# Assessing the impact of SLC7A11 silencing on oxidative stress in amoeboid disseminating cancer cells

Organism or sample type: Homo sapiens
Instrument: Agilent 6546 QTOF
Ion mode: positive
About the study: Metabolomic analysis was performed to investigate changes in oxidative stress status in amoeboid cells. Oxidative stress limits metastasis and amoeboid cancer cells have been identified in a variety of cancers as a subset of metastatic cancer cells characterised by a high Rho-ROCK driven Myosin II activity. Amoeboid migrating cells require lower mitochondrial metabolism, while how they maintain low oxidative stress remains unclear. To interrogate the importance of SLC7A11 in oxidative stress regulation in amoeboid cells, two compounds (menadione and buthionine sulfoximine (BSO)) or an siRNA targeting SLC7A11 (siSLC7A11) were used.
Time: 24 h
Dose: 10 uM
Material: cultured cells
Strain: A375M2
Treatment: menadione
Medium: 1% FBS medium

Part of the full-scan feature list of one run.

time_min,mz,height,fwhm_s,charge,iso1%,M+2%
17.46,256.261,8.9e3,33,-,-,-
17.46,209.115,8.6e3,7,-,-,-
17.46,367.163,7.0e3,6,-,-,-
17.48,241.141,1.5e4,7,1,20,-
17.48,325.319,1.1e4,6,-,-,-
17.48,163.073,1.0e4,6,-,-,-
17.48,371.361,5.5e3,5,-,-,-
17.50,490.287,1.2e4,8,1,41,-
17.50,429.185,6.6e3,50,-,-,-
17.50,569.377,6.2e3,16,-,-,-
17.50,359.143,5.8e3,8,-,-,-
17.51,104.106,2.5e4,30,-,-,-
17.51,468.304,1.3e4,8,1,36,-
17.51,305.281,1.2e4,30,-,-,-
17.51,335.216,7.4e3,24,-,-,-
17.51,425.153,6.9e3,10,-,-,-
17.53,409.180,2.6e4,11,1,27,-
17.53,417.140,1.8e4,6,1,24,-
17.53,482.356,1.7e4,29,1,32,-
17.53,504.338,1.4e4,29,1,34,-
17.55,555.382,1.2e4,18,-,-,-
17.55,325.092,5.3e3,6,-,-,-
17.56,963.495,1.2e4,6,1,50,-
17.56,427.169,7.8e3,19,-,-,-
17.58,194.116,8.9e3,8,-,-,-
17.58,493.242,7.8e3,7,2,67,-
17.58,351.175,7.4e3,7,-,-,-
17.60,343.148,8.8e3,8,-,-,-
17.60,107.084,7.4e3,5,-,-,-
17.61,919.471,3.2e4,6,1,57,18
17.63,555.392,1.3e4,27,-,-,-
17.63,307.073,9.0e3,7,-,-,-
17.63,471.232,5.5e3,7,2,74,-
17.63,285.091,5.1e3,8,-,-,-
17.65,426.355,1.2e4,5,-,-,-
17.65,827.462,1.1e4,6,1,57,24
17.65,449.144,8.7e3,7,-,-,-
17.65,235.130,8.6e3,13,-,-,-
17.66,318.313,1.5e4,6,1,27,-
17.66,913.547,1.0e4,6,1,69,-
17.66,273.086,5.6e3,8,-,-,-
17.68,789.419,1.3e4,6,1,57,21
17.68,647.387,1.3e4,8,1,51,-
17.68,281.293,1.1e4,6,1,28,-
17.68,771.514,8.6e3,8,1,58,-
17.68,377.163,5.6e3,7,-,-,-
17.68,317.103,5.5e3,79,-,-,-
17.68,415.119,5.5e3,6,-,-,-
17.70,555.385,1.2e4,7,-,-,-
17.73,307.222,6.9e3,11,-,-,-
17.75,451.190,1.2e4,7,-,-,-
17.76,249.108,1.1e4,6,-,-,-
17.76,299.099,9.7e3,6,-,-,-
17.78,555.366,1.6e4,73,-,-,-
17.78,342.370,1.3e4,6,1,26,-
17.78,423.195,1.1e4,7,1,33,-
17.78,349.179,6.0e3,163,-,-,-
17.80,539.205,2.0e4,6,1,33,-
17.80,315.154,1.2e4,7,1,28,-
17.80,310.232,1.1e4,7,-,-,-
17.80,371.143,6.7e3,13,-,-,-
17.80,700.507,6.3e3,7,1,31,-
17.83,682.350,6.3e3,6,1,38,-
17.83,417.278,6.2e3,9,-,-,-
17.86,407.164,1.7e4,6,1,24,-
17.86,373.253,6.7e3,8,-,-,-
17.88,285.201,8.6e3,6,-,-,-
17.88,329.227,8.4e3,7,1,27,-
17.91,583.266,8.3e3,8,1,35,-
17.93,391.295,5.3e3,7,-,-,-
17.95,507.215,6.8e3,15,1,36,-
17.96,437.190,3.1e4,7,1,28,-
17.96,453.164,1.2e4,9,-,-,-
17.96,337.232,8.1e3,9,1,23,-
17.98,820.514,1.4e4,60,1,46,-
17.98,493.162,6.4e3,8,-,-,-
18.00,493.243,9.1e3,7,2,55,-
18.00,457.150,7.7e3,6,-,-,-
18.01,963.497,2.6e4,6,1,61,22
18.01,300.287,9.2e3,7,1,26,-
18.03,425.284,6.4e3,10,1,34,-
18.05,819.511,2.6e4,58,-,-,-
18.05,539.242,2.0e4,8,1,31,-
18.05,381.258,1.1e4,11,1,32,-
18.05,385.340,9.0e3,6,1,33,-
18.05,249.180,6.1e3,8,-,-,-
18.05,415.300,5.6e3,41,-,-,-
18.05,393.205,5.3e3,62,-,-,-
18.06,935.445,8.9e3,6,1,54,20
18.06,760.579,7.4e3,23,-,-,-
18.06,471.230,7.2e3,6,2,66,-
18.06,572.326,5.5e3,17,-,-,-
18.08,268.297,7.4e3,6,-,-,-
18.08,367.127,5.9e3,5,-,-,-
18.08,540.243,5.3e3,10,-,-,-
18.10,520.248,1.1e4,6,1,44,-
18.11,548.270,8.1e3,6,1,35,-
18.11,526.288,7.7e3,7,1,43,-
18.11,105.953,6.1e3,192,-,-,-
18.11,448.250,5.4e3,13,-,-,-
18.13,451.169,1.2e4,5,1,26,-
18.13,312.359,1.1e4,6,-,-,-
18.13,516.302,1.0e4,9,1,36,-
18.13,494.320,9.6e3,10,1,38,-
18.13,469.179,5.5e3,16,-,-,-
18.13,821.521,5.3e3,13,-,-,-
18.13,432.240,5.2e3,55,-,-,-
18.18,332.545,9.9e3,3,-,-,-
18.18,879.514,9.1e3,6,1,45,25
18.18,365.112,8.4e3,7,1,38,-
18.18,303.153,5.9e3,17,-,-,-
18.20,283.261,2.9e4,6,1,22,-
18.20,773.395,1.1e4,7,1,44,-
18.20,337.232,6.6e3,12,1,30,-
18.21,601.249,2.1e4,7,1,44,-
18.21,564.478,5.6e3,7,-,-,-
18.23,400.339,1.8e4,5,1,26,-
18.23,523.210,1.0e4,8,1,36,-
18.23,427.385,8.4e3,5,1,36,-
18.23,608.505,6.3e3,8,-,-,-
18.23,532.333,5.6e3,15,-,-,-
18.23,303.060,5.3e3,9,-,-,-
18.23,569.378,5.3e3,8,-,-,-
18.23,407.180,5.2e3,7,-,-,-
18.25,524.271,1.7e4,7,1,36,-
18.25,337.102,1.6e4,6,1,20,-
18.25,555.378,1.3e4,10,-,-,-
18.25,502.288,1.3e4,7,1,43,-
18.25,119.084,9.2e3,5,-,-,-
18.25,546.253,7.8e3,7,1,47,-
18.25,453.369,5.1e3,7,-,-,-
18.25,520.453,5.0e3,10,-,-,-
18.26,167.069,2.9e4,7,1,13,-
18.26,729.383,2.4e4,6,1,53,-
18.26,147.079,2.0e4,6,1,15,-
18.26,853.511,8.3e3,7,1,69,-
18.26,652.529,6.5e3,6,1,37,-
18.28,323.157,2.4e4,7,1,23,-
18.28,121.027,1.5e4,43,-,-,-
18.28,839.281,9.7e3,7,1,50,-
18.28,337.160,9.1e3,19,1,26,-
18.30,339.175,1.7e4,17,-,-,-
18.30,590.314,5.5e3,6,-,-,-
18.30,459.130,5.4e3,7,-,-,-
18.31,599.233,9.6e3,6,1,39,-
18.31,408.290,6.5e3,5,-,-,-
18.31,270.313,5.1e3,11,-,-,-
18.33,282.277,2.1e4,27,-,-,-
18.35,167.032,1.6e4,63,-,-,-
18.35,407.164,1.3e4,6,1,24,-
18.35,944.658,1.2e4,64,-,-,-
18.35,221.115,6.4e3,7,-,-,-
18.35,673.202,6.0e3,6,-,-,-
18.35,533.362,5.4e3,14,1,43,-
18.35,277.176,5.3e3,10,-,-,-
18.36,372.362,1.3e4,19,-,-,-
18.36,482.253,5.7e3,50,-,-,-
18.36,189.014,5.3e3,20,-,-,-
18.38,283.280,5.6e3,22,-,-,-
18.38,452.310,5.1e3,32,-,-,-
18.40,431.237,1.4e4,56,-,-,-
18.40,309.276,1.3e4,5,-,-,-
18.40,1068.786,8.2e3,65,-,-,-
18.40,381.143,5.2e3,8,-,-,-
18.41,365.190,8.8e3,6,-,-,-
18.41,389.169,7.1e3,7,1,24,-
18.43,423.195,2.9e4,10,1,26,-
18.43,372.344,1.8e4,6,1,28,-
18.43,502.323,1.1e4,29,-,-,-
18.43,433.337,1.0e4,5,-,-,-
18.43,426.354,7.3e3,7,-,-,-
18.43,337.071,6.7e3,5,-,-,-
18.43,455.318,5.7e3,4,-,-,-
18.43,1068.809,5.4e3,24,-,-,-
18.43,421.195,5.2e3,5,-,-,-
18.45,434.336,1.1e4,62,1,29,-
18.45,653.356,1.1e4,6,1,35,-
18.45,566.317,6.9e3,8,1,42,-
18.46,481.251,1.6e4,72,-,-,-
18.46,555.386,1.4e4,12,-,-,-
18.46,544.334,8.4e3,7,1,32,-
18.46,539.241,6.6e3,6,-,-,-
18.48,771.452,1.6e4,6,1,43,20
18.48,508.372,9.9e3,36,-,-,-
18.48,895.580,7.5e3,6,1,73,26
18.48,456.318,7.2e3,76,-,-,-
18.48,821.518,6.9e3,3,-,-,-
18.48,945.659,6.0e3,78,-,-,-
18.50,480.341,1.2e4,35,1,31,-
18.50,397.156,7.7e3,8,-,-,-
18.50,1054.810,5.8e3,11,-,-,-
18.53,223.110,9.3e3,6,-,-,-
18.53,326.658,9.1e3,4,-,-,-
18.53,326.635,7.6e3,4,-,-,-
18.53,326.720,6.1e3,4,-,-,-
18.55,345.182,1.5e4,6,1,28,21
18.55,326.679,7.7e3,5,-,-,-
18.56,609.331,2.4e4,6,1,29,-
18.56,568.335,5.8e3,8,-,-,-
18.56,590.316,5.3e3,7,1,53,-
